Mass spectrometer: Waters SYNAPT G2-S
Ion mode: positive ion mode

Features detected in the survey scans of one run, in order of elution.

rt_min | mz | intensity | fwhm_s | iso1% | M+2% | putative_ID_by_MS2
11.00 | 726.456 | 3.9e3 | 61 | - | - |
11.00 | 813.532 | 3.7e3 | 58 | - | - |
11.00 | 707.451 | 3.3e3 | 46 | - | - |
11.00 | 751.488 | 2.9e3 | 58 | 62 | - |
11.00 | 730.461 | 2.8e3 | 70 | - | - |
11.00 | 791.499 | 2.7e3 | 37 | - | - |
11.00 | 706.452 | 2.6e3 | 54 | - | - |
11.00 | 768.500 | 2.6e3 | 78 | - | - |
11.00 | 849.536 | 2.6e3 | 90 | - | - |
11.00 | 790.498 | 2.5e3 | 49 | - | - |
11.00 | 837.527 | 2.4e3 | 46 | 69 | - |
11.00 | 794.511 | 2.4e3 | 49 | - | - |
11.00 | 681.431 | 2.4e3 | 75 | - | - |
11.00 | 729.453 | 2.3e3 | 84 | - | - |
11.00 | 828.524 | 2.3e3 | 37 | - | - |
11.00 | 812.518 | 2.2e3 | 63 | - | - |
11.00 | 725.475 | 2.1e3 | 24 | - | - |
11.00 | 741.487 | 2.0e3 | 46 | - | - |
11.00 | 692.253 | 2.0e3 | 29 | - | - |
11.00 | 740.083 | 1.9e3 | 25 | - | - |
11.00 | 760.476 | 1.9e3 | 49 | - | - |
11.06 | 723.453 | 3.4e3 | 37 | - | - |
11.06 | 757.487 | 3.4e3 | 41 | - | - |
11.06 | 731.473 | 3.1e3 | 41 | - | - |
11.06 | 708.448 | 2.7e3 | 44 | - | - |
11.06 | 715.447 | 2.5e3 | 25 | - | - |
11.06 | 710.454 | 2.5e3 | 37 | - | - |
11.06 | 831.534 | 2.3e3 | 66 | - | - |
11.06 | 804.522 | 2.3e3 | 49 | - | - |
11.06 | 810.526 | 2.2e3 | 73 | - | - |
11.06 | 739.460 | 2.2e3 | 78 | 76 | - |
11.06 | 805.510 | 1.9e3 | 78 | - | - |
11.06 | 791.520 | 1.9e3 | 49 | - | - |
11.06 | 732.455 | 1.9e3 | 25 | - | - |
11.12 | 705.444 | 2.5e3 | 32 | - | - |
11.12 | 807.520 | 2.4e3 | 32 | - | - |
11.12 | 761.481 | 2.3e3 | 41 | - | - |
11.20 | 312.326 | 1.6e6 | 17 | - | - |
11.20 | 777.490 | 2.6e3 | 41 | - | - |
11.26 | 694.445 | 2.5e3 | 41 | - | - |
11.26 | 718.461 | 2.2e3 | 32 | - | - |
11.26 | 806.502 | 2.2e3 | 29 | - | - |
11.26 | 754.471 | 1.9e3 | 61 | - | - |
11.34 | 103.956 | 2.7e3 | 111 | - | - |
11.34 | 784.501 | 2.3e3 | 29 | - | - |
11.34 | 755.469 | 2.0e3 | 46 | - | - |
11.40 | 780.506 | 2.5e3 | 46 | - | - |
11.40 | 769.489 | 2.2e3 | 54 | 62 | - |
11.40 | 816.514 | 2.1e3 | 25 | - | - |
11.40 | 815.521 | 1.9e3 | 41 | - | - |
11.40 | 810.123 | 1.9e3 | 24 | - | - |
11.48 | 743.474 | 2.3e3 | 54 | - | - |
11.48 | 813.514 | 2.2e3 | 37 | - | - |
11.48 | 796.526 | 2.1e3 | 57 | - | - |
11.48 | 749.486 | 1.8e3 | 29 | - | - |
11.54 | 711.509 | 2.2e3 | 25 | - | - |
11.54 | 786.496 | 1.9e3 | 57 | - | - |
11.54 | 217.105 | 1.9e3 | 61 | - | - |
11.68 | 805.527 | 1.9e3 | 24 | - | - |
11.74 | 708.508 | 1.8e5 | 17 | 46 | 10 |
11.74 | 663.450 | 1.4e5 | 17 | 43 | 10 |
11.74 | 685.432 | 1.1e5 | 17 | 42 | 11 |
11.74 | 701.406 | 4.0e4 | 17 | 40 | - |
11.74 | 607.388 | 3.1e4 | 12 | 40 | - |
11.74 | 495.263 | 2.5e4 | 12 | - | - |
11.74 | 551.326 | 1.9e4 | 12 | - | - |
11.74 | 736.539 | 1.1e4 | 17 | - | - |
11.88 | 830.564 | 3.3e3 | 24 | 73 | - |
11.96 | 772.580 | 3.7e3 | 44 | 36 | - |
12.02 | 810.596 | 3.2e4 | 45 | 46 | 14 | PC 38:4, C46H84NO8P [M+H]+
12.02 | 848.551 | 1.0e4 | 37 | 60 | - |
12.02 | 743.470 | 2.0e3 | 25 | - | - |
12.21 | 763.600 | 2.2e3 | 44 | - | - |
12.30 | 694.610 | 3.9e3 | 20 | 36 | - |
12.30 | 720.626 | 2.9e3 | 32 | 54 | - |
12.30 | 713.524 | 2.3e3 | 25 | - | - |
12.30 | 687.505 | 2.2e3 | 25 | - | - |
12.55 | 689.544 | 1.1e4 | 15 | 45 | - |
12.55 | 802.531 | 8.1e3 | 24 | 44 | - |
12.55 | 705.517 | 7.4e3 | 15 | 49 | - |
12.55 | 712.620 | 7.1e3 | 24 | 59 | - |
12.55 | 826.555 | 2.4e3 | 40 | - | - |
12.55 | 783.071 | 2.0e3 | 15 | - | - |
12.63 | 780.549 | 1.5e4 | 28 | 52 | - |
12.63 | 818.505 | 5.3e3 | 20 | 57 | - |
12.63 | 722.640 | 4.2e3 | 37 | 54 | - |
12.63 | 715.539 | 2.8e3 | 45 | - | - |
12.91 | 829.049 | 2.8e3 | 12 | - | - |
13.16 | 102.128 | 3.0e3 | 17 | - | - |
13.16 | 801.532 | 2.1e3 | 45 | - | - |
13.24 | 124.087 | 9.0e3 | 25 | - | - |
13.24 | 144.982 | 7.7e3 | 21 | - | - |
13.24 | 146.980 | 3.2e3 | 29 | - | - |
13.30 | 103.956 | 1.3e4 | 21 | - | - |
13.30 | 735.543 | 7.2e3 | 13 | - | - |
13.30 | 105.954 | 5.6e3 | 21 | - | - |
13.30 | 359.239 | 4.5e3 | 17 | - | - |
13.30 | 229.140 | 2.6e3 | 41 | - | - |
13.30 | 217.104 | 2.4e3 | 38 | - | - |
13.39 | 782.564 | 4.0e5 | 12 | 43 | 12 | C42H82NNaO8P+
13.39 | 808.578 | 3.8e5 | 16 | 43 | 19 | C44H84NNaO8P+
13.39 | 828.547 | 2.6e5 | 16 | 47 | - | C46H80NO8P [M+Na]+
13.39 | 804.547 | 2.1e5 | 12 | 46 | - |
13.39 | 824.551 | 1.3e5 | 16 | 43 | - |
13.39 | 844.521 | 1.3e5 | 16 | 47 | - |
13.39 | 830.559 | 1.2e5 | 16 | 40 | - |
13.39 | 798.536 | 1.1e5 | 16 | 43 | 15 |
13.39 | 821.524 | 4.7e4 | 17 | - | - |
13.39 | 832.577 | 4.2e4 | 16 | 41 | - |
13.39 | 756.549 | 3.7e4 | 16 | 48 | - |
13.39 | 778.531 | 3.3e4 | 16 | 51 | - |
13.39 | 847.536 | 3.1e4 | 26 | - | - |
13.39 | 834.591 | 2.1e4 | 12 | 52 | 29 |
13.39 | 794.504 | 1.8e4 | 12 | - | - |
13.39 | 769.473 | 1.3e4 | 17 | - | - |
13.39 | 795.568 | 1.0e4 | 12 | - | - |
13.39 | 818.560 | 9.9e3 | 17 | - | - |
13.39 | 749.507 | 9.9e3 | 12 | - | - |
13.39 | 793.553 | 9.7e3 | 24 | 75 | - |
13.39 | 765.479 | 8.0e3 | 12 | - | - |
13.39 | 771.484 | 7.6e3 | 21 | - | - |
13.39 | 809.077 | 7.4e3 | 12 | - | - |
13.39 | 803.535 | 6.4e3 | 16 | - | - |
13.39 | 818.507 | 5.7e3 | 12 | 44 | - |
13.39 | 745.556 | 5.6e3 | 16 | - | - |
13.39 | 739.463 | 4.8e3 | 21 | - | - |
13.39 | 786.499 | 3.0e3 | 21 | - | - |
13.39 | 772.570 | 2.3e3 | 24 | - | - |
13.39 | 779.492 | 2.0e3 | 21 | - | - |
13.45 | 760.581 | 3.7e5 | 17 | 43 | 11 | PC 34:1, C42H82NO8P [M+H]+
13.45 | 786.596 | 3.6e5 | 12 | 43 | 21 | PC 36:2, C44H84NO8P [M+H]+
13.45 | 806.564 | 2.5e5 | 16 | 48 | - | PC 38:6, C46H80NO8P [M+H]+
13.45 | 813.679 | 3.9e4 | 17 | 51 | - |
13.45 | 758.563 | 3.7e4 | 17 | 45 | - |
13.45 | 780.547 | 2.3e4 | 16 | 52 | - |
13.45 | 734.565 | 2.1e4 | 17 | 50 | - |
13.45 | 812.608 | 2.0e4 | 12 | 45 | - |
13.45 | 184.073 | 1.9e4 | 17 | - | - |
13.45 | 785.649 | 9.2e3 | 26 | - | - |
13.45 | 813.540 | 6.8e3 | 12 | - | - |
13.45 | 725.553 | 5.2e3 | 25 | - | - |
13.45 | 796.524 | 4.2e3 | 21 | - | - |
13.45 | 772.587 | 3.4e3 | 25 | - | - |
13.45 | 746.602 | 3.0e3 | 24 | - | - |
13.45 | 730.532 | 2.0e3 | 29 | - | - |
13.51 | 125.987 | 3.0e3 | 20 | - | - |
13.59 | 113.964 | 7.3e4 | 33 | 5 | - |
13.59 | 111.969 | 3.8e3 | 28 | - | - |
13.65 | 213.888 | 3.0e3 | 21 | - | - |
13.73 | 131.930 | 6.7e3 | 17 | - | - |
13.73 | 241.883 | 4.3e3 | 21 | - | - |
13.73 | 133.928 | 3.2e3 | 17 | - | - |
13.79 | 217.859 | 1.9e3 | 40 | - | - |
13.93 | 137.988 | 2.7e4 | 56 | 8 | - |
13.99 | 262.857 | 3.5e3 | 48 | - | - |
14.06 | 411.755 | 2.3e3 | 44 | 29 | 14 |
14.06 | 275.887 | 2.3e3 | 44 | - | - |
14.12 | 234.862 | 2.1e3 | 56 | - | - |
